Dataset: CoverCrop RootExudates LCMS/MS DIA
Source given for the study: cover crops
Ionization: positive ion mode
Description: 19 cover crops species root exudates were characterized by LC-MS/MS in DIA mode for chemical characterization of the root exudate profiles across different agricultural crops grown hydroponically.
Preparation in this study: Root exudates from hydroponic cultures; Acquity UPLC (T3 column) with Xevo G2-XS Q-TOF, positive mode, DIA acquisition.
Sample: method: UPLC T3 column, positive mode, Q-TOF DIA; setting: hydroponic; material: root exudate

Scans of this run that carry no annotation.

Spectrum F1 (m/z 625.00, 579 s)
msms <- data.frame(mz = c(493.314, 494.317, 360.363, 285.186, 449.288, 427.209, 297.186, 133.087, 268.301, 361.366, 410.256, 337.178, 540.442, 91.055, 495.320, 286.190, 177.113, 450.291, 89.060, 493.539, 388.244, 421.234),
  intensity = c(100, 28, 24, 24, 17, 11, 11, 8, 8, 7, 6, 5, 5, 5, 5, 5, 4, 4, 4, 4, 3, 3))

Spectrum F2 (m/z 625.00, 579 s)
msms <- data.frame(mz = c(493.313, 360.363, 494.318, 285.186, 427.210, 297.186, 268.301, 133.087, 410.257, 361.367, 449.288, 537.340, 91.055, 337.178, 286.189, 509.288, 177.113, 432.270, 540.443, 359.207, 89.060, 495.321),
  intensity = c(100, 24, 23, 20, 11, 10, 8, 7, 7, 6, 6, 5, 5, 4, 4, 4, 4, 4, 4, 3, 3, 3))

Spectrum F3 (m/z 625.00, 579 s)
msms <- data.frame(mz = c(493.314, 494.319, 360.363, 285.186, 537.341, 427.210, 297.186, 410.257, 133.087, 268.301, 432.270, 361.367, 509.288, 91.055, 359.207, 538.344, 540.442, 337.178, 495.319, 89.060, 177.113, 286.189),
  intensity = c(100, 24, 14, 11, 10, 8, 7, 5, 5, 4, 4, 4, 3, 3, 3, 3, 3, 3, 3, 2, 2, 2))

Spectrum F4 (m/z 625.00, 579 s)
msms <- data.frame(mz = c(493.314, 494.318, 537.340, 360.363, 427.210, 285.186, 538.344, 297.186, 432.270, 133.087, 410.257, 495.321, 509.288, 268.300, 432.771, 359.207, 540.442, 337.178, 361.367, 177.113, 253.195, 89.060),
  intensity = c(100, 24, 20, 8, 7, 7, 6, 6, 5, 4, 4, 3, 3, 3, 2, 2, 2, 2, 2, 2, 2, 2))

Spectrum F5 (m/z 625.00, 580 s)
msms <- data.frame(mz = c(493.314, 537.341, 494.319, 538.344, 432.270, 297.186, 427.210, 360.363, 133.087, 285.186, 495.322, 432.771, 454.283, 410.257, 553.314, 539.346, 253.196, 337.178, 177.113, 89.060, 540.442, 509.288),
  intensity = c(100, 47, 25, 14, 8, 7, 7, 5, 5, 4, 4, 4, 3, 3, 3, 3, 2, 2, 2, 2, 2, 2))

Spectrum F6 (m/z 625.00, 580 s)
msms <- data.frame(mz = c(537.341, 493.314, 538.344, 494.317, 432.269, 297.186, 454.283, 133.087, 427.210, 553.314, 515.358, 432.771, 581.366, 454.785, 360.363, 277.217, 89.060, 539.346, 177.113, 403.233, 337.178, 285.185),
  intensity = c(100, 91, 28, 24, 14, 12, 11, 10, 9, 8, 7, 7, 6, 5, 5, 5, 5, 5, 4, 4, 4, 4))

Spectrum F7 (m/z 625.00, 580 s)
msms <- data.frame(mz = c(537.342, 493.314, 538.345, 454.283, 581.367, 494.318, 432.270, 297.186, 553.314, 133.087, 515.359, 454.785, 539.348, 277.217, 476.296, 403.234, 427.210, 432.771, 89.060, 177.113, 582.370, 532.386),
  intensity = c(100, 29, 26, 9, 9, 7, 7, 7, 7, 6, 5, 4, 4, 4, 3, 3, 3, 3, 3, 3, 3, 2))

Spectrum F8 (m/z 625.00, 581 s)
msms <- data.frame(mz = c(537.340, 538.344, 581.367, 493.314, 454.283, 553.314, 582.370, 297.186, 515.358, 133.086, 539.350, 476.296, 432.269, 454.784, 277.217, 403.233, 494.318, 89.060, 177.113, 515.262, 532.385, 476.798),
  intensity = c(100, 25, 16, 9, 7, 6, 5, 5, 5, 5, 4, 4, 3, 3, 3, 3, 2, 2, 2, 2, 2, 2))

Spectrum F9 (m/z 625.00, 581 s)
msms <- data.frame(mz = c(537.340, 581.367, 538.345, 582.370, 454.282, 476.296, 553.314, 297.186, 133.087, 515.358, 539.346, 493.314, 277.217, 454.784, 476.797, 403.233, 597.340, 89.060, 312.363, 383.205, 177.113, 515.262),
  intensity = c(100, 30, 27, 10, 6, 5, 5, 5, 5, 4, 4, 3, 3, 3, 3, 2, 2, 2, 2, 2, 2, 2))

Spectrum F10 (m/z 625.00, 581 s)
msms <- data.frame(mz = c(537.341, 581.366, 538.344, 582.371, 476.296, 383.205, 133.087, 297.186, 454.282, 597.341, 312.363, 539.346, 553.314, 277.217, 498.309, 476.798, 515.359, 559.385, 576.411, 177.113, 89.060, 454.784),
  intensity = c(100, 40, 26, 13, 7, 6, 5, 5, 5, 5, 4, 4, 4, 4, 4, 3, 3, 3, 3, 2, 2, 2))

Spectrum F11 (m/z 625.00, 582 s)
msms <- data.frame(mz = c(581.367, 537.340, 582.370, 538.344, 383.205, 597.340, 476.296, 312.363, 133.086, 498.309, 559.385, 297.186, 576.411, 583.374, 277.217, 476.798, 454.283, 498.811, 553.314, 89.060, 384.209, 177.113),
  intensity = c(100, 94, 30, 25, 18, 10, 9, 7, 7, 7, 6, 6, 6, 6, 6, 5, 4, 4, 4, 4, 3, 3))

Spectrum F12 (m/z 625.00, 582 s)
msms <- data.frame(mz = c(581.367, 582.371, 383.205, 537.340, 597.340, 538.344, 498.309, 559.385, 312.363, 133.086, 476.296, 384.208, 576.411, 297.185, 583.373, 277.217, 327.142, 498.810, 520.321, 177.112, 598.343, 476.798),
  intensity = c(100, 30, 24, 24, 9, 7, 6, 6, 6, 6, 5, 5, 5, 5, 5, 4, 4, 3, 3, 3, 3, 3))

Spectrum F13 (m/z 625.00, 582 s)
msms <- data.frame(mz = c(581.366, 582.370, 383.204, 537.340, 597.340, 327.142, 498.309, 559.384, 133.087, 583.375, 576.411, 312.363, 384.207, 277.217, 297.185, 520.322, 476.296, 538.344, 498.811, 620.437, 177.113, 89.060),
  intensity = c(100, 31, 28, 9, 7, 6, 5, 5, 5, 5, 4, 4, 4, 4, 4, 4, 3, 3, 3, 3, 2, 2))

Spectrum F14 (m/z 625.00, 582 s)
msms <- data.frame(mz = c(581.366, 383.205, 582.370, 384.207, 327.142, 597.340, 583.373, 133.086, 620.438, 498.309, 559.385, 520.322, 277.217, 537.341, 576.411, 312.363, 297.185, 603.411, 177.113, 89.060, 267.121, 520.824),
  intensity = c(100, 59, 31, 10, 10, 6, 6, 5, 4, 4, 4, 4, 4, 4, 4, 4, 3, 3, 3, 2, 2, 2))

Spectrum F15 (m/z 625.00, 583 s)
msms <- data.frame(mz = c(383.204, 581.365, 582.370, 384.208, 327.142, 620.438, 133.086, 597.341, 277.217, 267.121, 603.411, 520.322, 583.371, 281.137, 559.385, 177.113, 498.309, 297.185, 312.363, 542.335, 576.411, 385.212),
  intensity = c(100, 77, 23, 17, 14, 6, 5, 4, 4, 4, 4, 4, 3, 3, 3, 3, 3, 3, 2, 2, 2, 2))

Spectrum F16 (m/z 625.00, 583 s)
msms <- data.frame(mz = c(383.205, 384.208, 581.366, 327.142, 582.369, 267.121, 620.437, 133.086, 281.136, 603.411, 385.211, 277.217, 328.145, 520.321, 597.340, 177.112, 542.335, 621.441, 89.060, 297.185, 312.363, 583.372),
  intensity = c(100, 19, 16, 11, 5, 4, 4, 3, 3, 3, 2, 2, 2, 1, 1, 1, 1, 1, 1, 1, 1, 1))

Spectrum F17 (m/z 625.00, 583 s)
msms <- data.frame(mz = c(383.205, 384.208, 327.142, 581.367, 267.121, 385.212, 281.137, 620.437, 133.086, 603.411, 582.370, 277.217, 383.403, 328.145),
  intensity = c(100, 19, 9, 5, 4, 3, 3, 2, 2, 2, 2, 2, 1, 1))

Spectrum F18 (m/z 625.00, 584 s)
msms <- data.frame(mz = c(383.204, 384.208, 327.142, 267.121, 385.211, 281.136, 383.402, 581.366, 133.086, 620.437, 380.196, 328.145, 277.217),
  intensity = c(100, 19, 8, 4, 3, 2, 2, 2, 1, 1, 1, 1, 1))

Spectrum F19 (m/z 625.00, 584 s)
msms <- data.frame(mz = c(383.204, 384.208, 327.142, 267.121, 385.211, 383.403, 281.137, 380.196, 133.087, 328.145, 277.217),
  intensity = c(100, 19, 8, 3, 2, 2, 2, 1, 1, 1, 1))

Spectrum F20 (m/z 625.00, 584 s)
msms <- data.frame(mz = c(383.204, 384.208, 327.142, 267.121, 383.403, 385.210, 281.136, 380.196, 133.087, 228.233, 328.145),
  intensity = c(100, 18, 7, 3, 2, 2, 2, 1, 1, 1, 1))

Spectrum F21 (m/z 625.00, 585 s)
msms <- data.frame(mz = c(383.204, 384.208, 327.142, 228.233, 267.121, 383.403, 385.210, 281.137, 133.087),
  intensity = c(100, 18, 5, 3, 3, 2, 2, 2, 1))

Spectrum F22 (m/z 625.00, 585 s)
msms <- data.frame(mz = c(383.205, 384.208, 228.233, 327.142, 267.121, 385.211, 133.086, 383.403, 281.137, 277.217, 229.237),
  intensity = c(100, 18, 6, 5, 2, 2, 2, 2, 1, 1, 1))

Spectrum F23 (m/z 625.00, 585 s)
msms <- data.frame(mz = c(383.205, 384.208, 228.233, 327.142, 133.086, 267.121, 385.211, 277.217, 229.236, 177.113, 281.137, 608.374, 89.060),
  intensity = c(100, 18, 10, 5, 3, 2, 2, 2, 2, 2, 1, 1, 1))

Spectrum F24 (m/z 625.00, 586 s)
msms <- data.frame(mz = c(383.205, 384.208, 228.233, 133.087, 327.142, 277.217, 229.236, 177.113, 267.121, 89.060, 385.211, 608.374, 88.076, 321.243, 102.092, 281.137),
  intensity = c(100, 17, 15, 4, 4, 3, 3, 2, 2, 2, 2, 2, 1, 1, 1, 1))

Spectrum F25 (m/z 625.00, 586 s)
msms <- data.frame(mz = c(383.205, 228.233, 384.208, 133.086, 277.217, 177.113, 229.236, 327.142, 89.060, 608.374, 321.243, 412.244, 88.076, 211.115, 102.092, 383.402, 221.138, 131.072, 175.097, 267.121),
  intensity = c(100, 60, 21, 19, 12, 11, 10, 8, 7, 5, 5, 5, 5, 5, 4, 4, 4, 4, 4, 4))

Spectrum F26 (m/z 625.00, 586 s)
msms <- data.frame(mz = c(383.205, 228.233, 133.087, 177.113, 277.217, 412.244, 384.208, 89.060, 229.236, 434.257, 211.115, 321.243, 283.171, 221.138, 399.179, 412.745, 175.097, 327.142),
  intensity = c(100, 87, 34, 21, 21, 18, 17, 13, 13, 12, 11, 10, 10, 8, 8, 8, 7, 7))

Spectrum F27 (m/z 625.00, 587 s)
msms <- data.frame(mz = c(228.233, 383.205, 133.087, 434.257, 412.243, 283.171, 277.217, 177.113, 211.114, 89.060, 434.758, 399.180, 265.163, 412.745, 321.243, 384.208, 456.270, 229.236),
  intensity = c(100, 95, 65, 53, 46, 44, 38, 38, 27, 24, 24, 22, 21, 20, 18, 17, 16, 15))

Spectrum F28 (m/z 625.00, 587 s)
msms <- data.frame(mz = c(283.170, 434.256, 383.205, 133.086, 412.244, 228.233, 434.758, 456.269, 177.113, 265.161, 277.217, 211.113, 399.179, 412.745, 89.060, 456.770, 515.268, 227.107, 284.173, 221.137, 321.242),
  intensity = c(100, 99, 71, 63, 58, 54, 47, 45, 38, 37, 35, 34, 31, 26, 25, 21, 19, 19, 18, 18, 17))

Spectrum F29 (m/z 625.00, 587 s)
msms <- data.frame(mz = c(283.170, 434.256, 456.270, 434.758, 383.205, 133.087, 265.160, 412.243, 456.772, 399.180, 211.113, 284.173, 227.107, 177.112, 277.217, 228.233, 189.091, 478.283, 412.744, 89.060, 515.263, 214.100),
  intensity = c(100, 90, 52, 39, 36, 33, 32, 31, 26, 22, 20, 20, 19, 19, 18, 14, 14, 14, 13, 12, 12, 12))

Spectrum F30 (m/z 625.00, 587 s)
msms <- data.frame(mz = c(283.170, 434.256, 456.270, 434.758, 456.772, 265.160, 383.204, 478.283, 133.087, 284.174, 227.107, 399.180, 412.244, 211.112, 189.090, 515.263, 177.113, 214.099, 478.785, 277.217, 435.260, 457.272),
  intensity = c(100, 70, 64, 33, 30, 30, 23, 23, 21, 19, 19, 18, 17, 16, 14, 13, 12, 11, 11, 11, 10, 10))

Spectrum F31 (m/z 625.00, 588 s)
msms <- data.frame(mz = c(283.170, 456.269, 434.257, 478.282, 456.771, 265.160, 434.758, 284.174, 383.205, 478.785, 227.107, 133.087, 515.265, 399.179, 211.112, 189.091, 214.100, 457.272, 171.081, 177.113, 500.296, 537.340),
  intensity = c(100, 70, 53, 35, 35, 28, 25, 20, 19, 18, 17, 17, 16, 16, 14, 12, 11, 10, 9, 9, 9, 9))

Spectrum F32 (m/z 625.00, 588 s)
msms <- data.frame(mz = c(283.170, 456.270, 478.283, 434.257, 456.771, 478.785, 265.160, 284.174, 383.204, 434.758, 500.296, 227.108, 515.263, 399.180, 133.087, 211.113, 189.090, 457.274, 214.099, 479.287, 537.341, 500.798),
  intensity = c(100, 78, 59, 42, 39, 30, 27, 21, 19, 18, 18, 18, 16, 16, 15, 14, 14, 12, 11, 10, 10, 10))

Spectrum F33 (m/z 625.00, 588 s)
msms <- data.frame(mz = c(283.170, 478.283, 456.270, 478.786, 456.772, 500.296, 434.257, 265.160, 383.205, 500.798, 515.263, 284.174, 227.108, 133.087, 399.180, 211.112, 479.287, 434.759, 371.163, 537.340, 189.091, 457.274),
  intensity = c(100, 93, 90, 46, 44, 42, 30, 28, 23, 22, 20, 19, 19, 18, 17, 16, 15, 15, 14, 13, 13, 12))

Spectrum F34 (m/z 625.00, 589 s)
msms <- data.frame(mz = c(478.283, 456.270, 283.170, 500.296, 478.785, 456.771, 500.798, 522.309, 383.206, 515.263, 265.160, 434.257, 479.287, 581.365, 211.112, 371.163, 399.180, 133.087, 227.108, 501.299, 284.174, 201.047),
  intensity = c(100, 65, 65, 60, 49, 33, 33, 23, 23, 22, 20, 17, 16, 16, 15, 14, 14, 14, 13, 13, 12, 12))

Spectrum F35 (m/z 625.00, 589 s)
msms <- data.frame(mz = c(478.283, 500.296, 478.785, 456.269, 522.310, 283.170, 500.798, 515.263, 383.205, 581.365, 522.812, 456.772, 371.163, 211.113, 411.094, 201.048, 133.087, 279.095, 479.287, 544.321, 501.297, 265.160),
  intensity = c(100, 93, 50, 48, 48, 47, 45, 33, 28, 27, 25, 22, 21, 20, 18, 18, 17, 17, 17, 15, 14, 13))

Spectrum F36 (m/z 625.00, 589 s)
msms <- data.frame(mz = c(500.295, 478.283, 522.309, 515.262, 500.798, 478.784, 411.095, 522.811, 383.205, 581.365, 456.269, 544.322, 283.170, 371.163, 211.112, 279.095, 201.047, 501.299, 133.087, 516.267, 544.824, 479.288),
  intensity = c(100, 79, 71, 54, 49, 38, 37, 35, 32, 31, 29, 28, 28, 26, 22, 21, 20, 19, 17, 15, 14, 14))

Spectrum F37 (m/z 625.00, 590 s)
msms <- data.frame(mz = c(500.295, 515.263, 522.309, 411.094, 478.282, 544.322, 500.798, 522.811, 581.365, 383.204, 371.164, 211.113, 478.785, 566.337, 544.824, 201.047, 412.096, 279.095, 516.266, 133.087, 501.300, 281.191),
  intensity = c(100, 95, 92, 75, 62, 57, 52, 52, 44, 40, 37, 35, 28, 28, 27, 24, 23, 23, 23, 22, 21, 21))

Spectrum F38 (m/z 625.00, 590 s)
msms <- data.frame(mz = c(515.263, 411.094, 522.310, 500.296, 544.321, 383.205, 211.112, 522.811, 371.163, 566.336, 581.364, 544.824, 279.094, 201.048, 478.284, 500.797, 412.095, 319.169, 516.265, 281.052, 133.089, 521.323),
  intensity = c(100, 85, 78, 65, 62, 44, 42, 40, 36, 35, 35, 33, 33, 32, 32, 32, 31, 25, 24, 24, 22, 21))

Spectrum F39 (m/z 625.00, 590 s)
msms <- data.frame(mz = c(411.094, 515.262, 522.311, 544.322, 211.112, 172.170, 319.167, 566.336, 383.204, 371.164, 201.047, 412.095, 500.295, 279.094, 521.324, 581.364, 544.824, 522.810, 565.348, 516.266, 281.191, 588.348),
  intensity = c(100, 90, 58, 52, 45, 44, 44, 44, 39, 38, 32, 32, 32, 30, 29, 27, 27, 26, 25, 23, 22, 22))

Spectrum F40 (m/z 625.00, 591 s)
msms <- data.frame(mz = c(411.094, 515.263, 319.168, 172.170, 211.113, 566.338, 565.348, 371.164, 522.312, 201.047, 383.205, 279.094, 412.095, 544.321, 521.324, 588.349, 281.191, 254.249, 259.118, 415.210, 413.094, 516.268),
  intensity = c(100, 79, 75, 75, 61, 47, 42, 42, 39, 39, 38, 37, 35, 34, 34, 30, 29, 26, 25, 23, 22, 22))

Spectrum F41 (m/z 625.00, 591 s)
msms <- data.frame(mz = c(319.168, 172.170, 411.094, 515.263, 211.112, 565.349, 371.163, 279.095, 383.205, 201.047, 566.337, 412.095, 254.249, 281.191, 415.210, 588.347, 610.363, 521.323, 544.323, 259.116, 320.172, 319.223),
  intensity = c(100, 92, 84, 60, 50, 47, 41, 34, 34, 33, 31, 30, 30, 30, 29, 26, 26, 25, 23, 22, 20, 20))

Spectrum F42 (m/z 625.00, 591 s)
msms <- data.frame(mz = c(319.168, 172.170, 411.094, 515.262, 211.112, 565.347, 371.163, 279.094, 201.048, 383.205, 254.249, 281.191, 610.364, 415.211, 566.341, 521.325, 412.095, 319.224, 259.116, 320.172, 609.373, 380.259),
  intensity = c(100, 74, 60, 42, 42, 38, 36, 29, 28, 27, 25, 25, 24, 24, 22, 21, 21, 21, 20, 20, 19, 18))

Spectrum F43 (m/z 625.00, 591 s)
msms <- data.frame(mz = c(319.168, 172.170, 411.095, 371.163, 515.262, 211.113, 380.259, 279.095, 565.347, 609.374, 383.205, 201.048, 281.191, 610.363, 254.248, 319.223, 415.210, 320.171, 259.117, 521.325, 475.305, 589.315),
  intensity = c(100, 67, 48, 43, 40, 39, 34, 32, 31, 30, 28, 28, 26, 22, 22, 21, 20, 19, 18, 18, 18, 17))

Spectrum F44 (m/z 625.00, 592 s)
msms <- data.frame(mz = c(319.168, 380.259, 172.170, 371.163, 609.374, 515.264, 211.113, 411.094, 201.047, 475.309, 589.315, 279.094, 383.205, 610.370, 281.191, 319.223, 565.349, 303.144, 320.171, 470.195, 283.171, 415.211),
  intensity = c(100, 53, 53, 50, 49, 48, 43, 38, 35, 33, 33, 32, 30, 30, 28, 26, 26, 20, 19, 19, 19, 19))

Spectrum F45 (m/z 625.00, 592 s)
msms <- data.frame(mz = c(319.167, 380.259, 609.374, 371.164, 515.262, 201.047, 211.112, 589.316, 475.303, 279.094, 172.170, 281.191, 411.094, 610.372, 383.204, 470.195, 319.223, 283.171, 453.293, 133.087, 538.425, 415.304),
  intensity = c(100, 98, 90, 83, 63, 59, 58, 55, 55, 54, 44, 44, 43, 41, 39, 37, 36, 34, 32, 31, 30, 29))

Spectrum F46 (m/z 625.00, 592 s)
msms <- data.frame(mz = c(380.259, 371.163, 609.374, 538.426, 211.112, 279.095, 475.305, 515.262, 589.316, 201.047, 319.167, 281.192, 383.205, 501.264, 319.223, 453.291, 133.088, 283.171, 470.195, 429.284, 84.960, 365.147),
  intensity = c(100, 96, 86, 79, 65, 64, 64, 60, 59, 57, 56, 48, 40, 39, 38, 34, 34, 32, 32, 31, 31, 31))

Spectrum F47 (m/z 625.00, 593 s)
msms <- data.frame(mz = c(538.426, 371.164, 380.259, 211.112, 609.374, 475.306, 279.095, 201.047, 515.264, 589.315, 319.224, 501.263, 429.282, 539.431, 281.191, 453.293, 383.205, 84.960, 365.148, 519.333, 497.320, 319.167),
  intensity = c(100, 75, 66, 58, 56, 48, 44, 44, 39, 36, 35, 34, 34, 34, 33, 31, 30, 28, 28, 25, 24, 24))

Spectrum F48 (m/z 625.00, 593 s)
msms <- data.frame(mz = c(538.427, 371.164, 211.112, 475.307, 279.094, 380.260, 281.191, 201.047, 609.375, 429.283, 539.430, 453.293, 319.225, 519.329, 501.263, 515.262, 591.447, 383.205, 497.320, 589.316, 365.145, 133.087),
  intensity = c(100, 67, 60, 45, 40, 39, 37, 35, 35, 33, 32, 28, 28, 27, 27, 26, 26, 24, 23, 23, 23, 23))

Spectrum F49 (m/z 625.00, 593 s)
msms <- data.frame(mz = c(538.426, 371.164, 211.112, 475.305, 279.094, 201.047, 281.192, 429.282, 591.447, 319.224, 519.330, 365.148, 539.431, 133.089, 453.292, 497.319, 503.353, 380.259, 383.205, 84.960, 409.267, 335.201),
  intensity = c(100, 84, 78, 51, 46, 44, 42, 40, 35, 33, 32, 32, 32, 30, 30, 29, 28, 28, 28, 27, 25, 25))

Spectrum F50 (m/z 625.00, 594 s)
msms <- data.frame(mz = c(211.112, 371.164, 538.426, 475.306, 201.047, 279.095, 281.191, 335.201, 497.316, 519.331, 453.292, 319.224, 545.291, 591.448, 429.284, 503.352, 133.087, 365.147, 383.205, 84.960, 431.280, 563.357),
  intensity = c(100, 98, 74, 68, 62, 62, 53, 45, 43, 42, 42, 41, 40, 39, 36, 36, 34, 33, 32, 31, 30, 28))

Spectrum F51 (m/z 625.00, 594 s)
msms <- data.frame(mz = c(211.112, 371.163, 475.307, 279.094, 335.200, 201.047, 519.333, 545.289, 319.224, 281.191, 497.319, 538.427, 453.292, 503.356, 327.251, 84.960, 133.085, 409.268, 383.207, 98.962, 365.148, 563.360),
  intensity = c(100, 90, 62, 62, 56, 52, 51, 50, 48, 47, 46, 42, 42, 38, 35, 34, 33, 32, 30, 30, 30, 28))

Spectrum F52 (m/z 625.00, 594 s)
msms <- data.frame(mz = c(211.112, 371.163, 475.306, 335.200, 545.289, 327.251, 201.048, 279.094, 497.319, 519.330, 319.224, 503.355, 281.191, 453.292, 409.265, 84.960, 133.087, 563.358, 117.092, 383.207, 98.962, 581.366),
  intensity = c(100, 74, 65, 62, 49, 48, 48, 46, 44, 43, 43, 40, 39, 36, 31, 30, 30, 29, 26, 25, 25, 24))

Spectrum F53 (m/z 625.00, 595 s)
msms <- data.frame(mz = c(211.112, 327.251, 371.163, 475.307, 335.200, 519.332, 279.094, 545.291, 201.048, 497.318, 319.225, 281.191, 589.317, 503.355, 453.292, 133.087, 409.266, 563.360, 84.960, 541.345, 431.277, 399.272),
  intensity = c(100, 69, 63, 52, 50, 44, 42, 41, 41, 40, 35, 35, 31, 29, 29, 29, 27, 26, 25, 23, 22, 22))

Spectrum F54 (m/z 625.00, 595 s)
msms <- data.frame(mz = c(211.113, 327.251, 371.163, 475.306, 589.315, 519.331, 201.048, 335.198, 497.319, 279.094, 319.223, 545.289, 133.087, 281.191, 399.272, 196.089, 409.266, 563.357, 503.355, 324.327, 473.308, 453.291),
  intensity = c(100, 69, 34, 34, 33, 30, 30, 27, 27, 26, 25, 24, 23, 22, 22, 22, 21, 20, 20, 20, 19, 19))

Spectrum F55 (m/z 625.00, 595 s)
msms <- data.frame(mz = c(211.112, 327.251, 196.089, 324.327, 589.314, 371.164, 519.332, 475.305, 212.116, 409.267, 497.319, 319.223, 153.069, 279.094, 201.048, 133.087, 399.272, 563.360, 503.355, 473.309, 281.190, 453.292),
  intensity = c(100, 49, 24, 24, 22, 19, 17, 17, 16, 15, 14, 14, 14, 13, 13, 13, 13, 12, 11, 11, 11, 10))

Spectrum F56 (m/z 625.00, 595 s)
msms <- data.frame(mz = c(211.112, 196.089, 327.251, 324.327, 212.116, 153.070, 589.315, 168.094, 152.062, 475.306, 519.332, 371.163, 399.273, 409.267, 319.224, 279.095, 133.088, 497.318, 563.360, 167.086, 201.047, 473.310),
  intensity = c(100, 31, 29, 21, 16, 15, 14, 12, 10, 9, 9, 8, 8, 8, 8, 7, 7, 7, 7, 7, 7, 6))

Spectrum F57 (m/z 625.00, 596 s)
msms <- data.frame(mz = c(211.113, 196.089, 153.070, 212.116, 327.251, 324.327, 168.093, 152.062, 589.316, 167.086, 193.102, 197.093, 165.071, 371.164, 519.332, 279.094, 319.225, 201.047, 178.079, 181.065, 409.266, 475.305),
  intensity = c(100, 33, 17, 17, 15, 14, 13, 11, 7, 6, 6, 5, 5, 5, 4, 4, 4, 4, 4, 4, 4, 4))

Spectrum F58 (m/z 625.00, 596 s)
msms <- data.frame(mz = c(211.112, 196.089, 153.070, 212.116, 168.093, 152.062, 324.326, 327.251, 167.086, 193.101, 197.092, 165.070, 181.065, 178.078, 195.082, 589.314, 211.260, 155.086, 151.054, 105.070, 371.164, 319.223),
  intensity = c(100, 35, 17, 17, 13, 11, 9, 8, 7, 6, 5, 5, 5, 4, 4, 4, 4, 3, 3, 3, 3, 3))

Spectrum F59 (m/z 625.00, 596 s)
msms <- data.frame(mz = c(211.113, 196.089, 153.070, 212.116, 168.093, 152.062, 167.086, 193.101, 324.327, 197.092, 178.078, 181.066, 165.070, 327.251, 195.081, 211.260, 151.055, 155.086, 105.070, 154.074, 371.163, 214.144),
  intensity = c(100, 39, 19, 19, 15, 11, 8, 7, 6, 6, 5, 5, 5, 5, 4, 4, 4, 3, 3, 3, 2, 2))

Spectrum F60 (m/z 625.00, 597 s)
msms <- data.frame(mz = c(211.112, 196.089, 153.070, 212.116, 168.094, 152.062, 193.102, 167.086, 197.092, 165.071, 181.065, 178.078, 195.081, 324.327, 105.070, 151.055, 155.085, 526.282, 504.269, 548.296, 154.075, 169.098),
  intensity = c(100, 38, 19, 15, 14, 11, 7, 7, 5, 5, 5, 4, 4, 4, 4, 4, 3, 3, 3, 3, 3, 3))
